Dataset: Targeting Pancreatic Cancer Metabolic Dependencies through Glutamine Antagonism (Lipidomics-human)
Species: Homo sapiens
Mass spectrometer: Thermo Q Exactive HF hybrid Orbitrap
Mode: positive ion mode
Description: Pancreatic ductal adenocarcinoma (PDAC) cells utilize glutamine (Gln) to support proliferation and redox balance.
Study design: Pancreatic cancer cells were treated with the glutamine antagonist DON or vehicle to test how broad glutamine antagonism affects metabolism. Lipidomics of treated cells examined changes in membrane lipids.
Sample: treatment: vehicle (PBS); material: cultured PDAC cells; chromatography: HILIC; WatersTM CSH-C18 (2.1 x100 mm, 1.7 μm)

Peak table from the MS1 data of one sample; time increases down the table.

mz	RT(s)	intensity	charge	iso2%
125.1076	258	7.2e4	-	-
137.0711	258	3.3e4	-	-
146.0602	258	2.8e4	-	-
79.0424	258	2.1e4	-	-
77.7627	259	3.1e4	-	-
77.7406	259	2.7e4	-	-
115.1234	261	6.0e4	-	-
90.0556	261	3.2e4	-	-
123.0307	262	1.5e5	1	-
89.0566	262	3.7e4	-	-
143.0817	262	3.3e4	-	-
202.1188	262	3.1e4	-	-
121.4636	263	3.7e4	-	-
77.7621	263	2.9e4	-	-
127.0505	263	2.3e4	-	-
121.4855	263	2.2e4	-	-
80.0503	265	7.2e4	-	-
124.0525	265	5.5e4	-	-
212.0393	265	4.6e4	-	-
144.9507	265	3.6e4	-	-
121.5082	265	3.1e4	-	-
185.0923	265	2.5e4	-	-
119.0607	266	3.0e4	-	-
121.4649	269	3.2e4	-	-
123.0801	270	1.5e5	-	-
212.1500	270	4.5e4	-	-
121.5092	270	3.3e4	-	-
77.7636	270	2.8e4	-	-
125.0824	271	1.4e5	-	-
140.0820	271	1.2e5	-	-
109.0765	271	9.7e4	-	-
126.0665	271	9.3e4	-	-
136.0871	271	9.1e4	-	-
113.0714	271	6.7e4	-	-
99.0558	271	6.6e4	-	-
163.0979	271	6.4e4	-	-
152.0821	271	6.1e4	-	-
149.0823	271	5.4e4	-	-
138.0663	271	5.2e4	-	-
128.0821	271	4.6e4	-	-
139.0980	271	4.6e4	-	-
148.0871	271	3.5e4	-	-
141.0773	271	2.9e4	-	-
153.0775	271	2.9e4	-	-
164.0822	271	2.8e4	-	-
134.0716	271	2.6e4	-	-
156.0770	271	2.5e4	-	-
150.1028	271	2.4e4	-	-
97.0402	274	1.2e5	-	-
142.0501	274	6.8e4	-	-
172.0970	274	2.3e4	-	-
120.0659	275	4.7e4	-	-
167.1316	275	2.5e4	-	-
77.7743	275	1.9e4	-	-
102.0555	275	1.9e4	-	-
230.1500	277	3.0e4	-	-
168.0902	278	2.2e4	-	-
77.7405	279	2.3e4	-	-
112.0874	281	1.7e5	-	-
140.0821	281	1.0e5	-	-
84.0564	281	9.1e4	-	-
122.0717	281	8.0e4	-	-
101.0715	281	7.6e4	-	-
127.0869	281	3.8e4	-	-
128.0822	281	3.0e4	-	-
120.1022	281	2.9e4	-	-
193.1087	281	2.2e4	-	-
152.0500	282	1.6e5	-	-
280.2744	282	4.9e4	1	-
157.1338	282	3.8e4	-	-
167.0548	282	2.0e4	-	-
177.0411	282	1.9e4	-	-
138.0552	284	4.0e4	-	-
250.0933	285	4.8e4	-	-
242.2226	286	7.8e4	-	-
161.0923	286	3.7e4	-	-
121.5084	286	2.6e4	-	-
124.1122	286	1.9e4	-	-
84.0451	288	4.6e4	-	-
77.7629	288	2.4e4	-	-
145.9856	289	1.1e5	-	-
263.0959	289	8.2e4	-	-
265.9602	289	4.7e4	-	-
107.0608	289	1.9e4	-	-
159.0952	290	1.0e5	-	-
346.9253	290	2.8e4	-	-
121.4656	290	2.3e4	-	-
121.5099	296	3.5e4	-	-
212.0332	296	2.6e4	-	-
77.7414	297	2.4e4	-	-
102.0919	299	1.3e5	-	-
246.1699	299	8.6e4	1	-
344.9274	299	5.2e4	-	-
122.0716	299	2.8e4	-	-
112.0761	299	2.4e4	-	-
121.5114	300	3.3e4	-	-
77.7650	300	2.8e4	-	-
77.7760	301	2.1e4	-	-
121.4890	301	2.1e4	-	-
226.0532	304	1.2e5	1	-
256.2997	304	7.5e4	1	-
202.1277	304	5.9e4	-	-
198.0632	304	2.5e4	-	-
170.0409	305	6.2e4	-	-
87.0560	305	5.3e4	-	-
121.4444	307	1.9e4	-	-
139.0503	308	1.4e5	-	-
170.0420	308	8.1e4	-	-
202.1295	308	4.6e4	-	-
77.7423	308	2.7e4	-	-
230.0604	309	7.9e4	-	-
124.0760	309	6.3e4	-	-
121.4676	309	3.6e4	-	-
77.7648	309	3.1e4	-	-
252.1089	311	7.9e4	-	-
116.0710	311	7.8e4	-	-
146.0272	311	4.0e4	-	-
121.4663	311	3.5e4	-	-
274.0543	311	3.4e4	-	-
77.7639	311	3.0e4	-	-
77.7412	311	2.8e4	-	-
77.7748	311	1.9e4	-	-
248.1697	311	1.9e4	-	-
93.0453	311	1.8e4	-	-
225.9481	312	1.5e5	-	-
134.0813	312	1.1e5	-	-
106.0867	312	8.9e4	-	-
196.0778	312	3.0e4	-	-
145.0145	312	2.6e4	-	-
121.5124	313	3.1e4	-	-
121.4686	315	2.9e4	-	-
121.4904	316	2.1e4	-	-
170.1215	318	8.7e4	-	-
77.7656	318	2.2e4	-	-
124.0396	319	5.9e4	-	-
154.0613	319	2.3e4	-	-
273.0700	319	2.1e4	-	-
229.1547	320	5.2e4	-	-
183.1019	320	3.3e4	-	-
275.0815	320	3.0e4	-	-
122.0603	323	2.6e4	-	-
121.4697	327	3.0e4	-	-
208.0970	327	2.0e4	-	-
251.9889	329	4.5e4	-	-
286.9984	329	2.2e4	-	-
77.7431	329	2.0e4	-	-
254.1023	330	8.0e4	1	-
241.0930	330	4.4e4	-	-
75.0561	330	3.2e4	-	-
145.0144	330	3.0e4	-	-
232.2194	330	2.4e4	-	-
401.0032	330	1.9e4	-	-
232.0899	331	2.4e4	-	-
121.5145	333	3.1e4	-	-
422.1406	333	1.9e4	-	-
85.0291	334	2.1e4	-	-
121.4692	337	3.5e4	-	-
77.7657	337	3.0e4	-	-
148.1333	337	2.1e4	-	-
294.2538	338	1.4e5	-	-
121.5138	338	4.6e4	-	-
269.1607	338	2.5e4	-	-
136.0757	338	2.3e4	-	-
100.0398	341	1.4e5	-	-
77.7433	341	4.6e4	-	-
194.0483	341	2.6e4	-	-
420.3312	341	1.9e4	-	-
119.0355	342	4.5e4	-	-
256.1751	342	2.6e4	-	-
77.7308	342	2.5e4	-	-
77.7768	342	1.9e4	-	-
103.9559	344	8.6e4	-	-
121.5156	344	5.0e4	-	-
117.0662	344	4.3e4	-	-
240.1423	345	4.8e4	-	-
77.7442	345	4.0e4	-	-
212.0330	345	3.2e4	-	-
305.9230	345	2.8e4	-	-
224.9145	345	2.2e4	-	-
400.2436	345	2.1e4	-	-
224.9532	345	2.0e4	-	-
304.9150	346	4.2e4	-	-
77.7775	346	3.9e4	-	-
198.0632	346	3.6e4	-	-
152.0820	346	3.4e4	-	-
485.9787	346	3.4e4	-	-
148.0428	346	3.3e4	-	-
234.9177	346	3.2e4	-	-
203.1027	346	3.2e4	-	-
105.0452	346	2.9e4	-	-
365.2064	346	2.7e4	-	-
217.1076	346	2.4e4	-	-
73.0290	346	2.3e4	-	-
168.9462	346	2.3e4	-	-
268.8929	346	2.3e4	-	-
295.2570	346	2.2e4	-	-
364.2687	346	2.2e4	-	-
290.0344	346	2.1e4	-	-
178.0534	346	2.0e4	-	-
486.1505	346	1.9e4	-	-
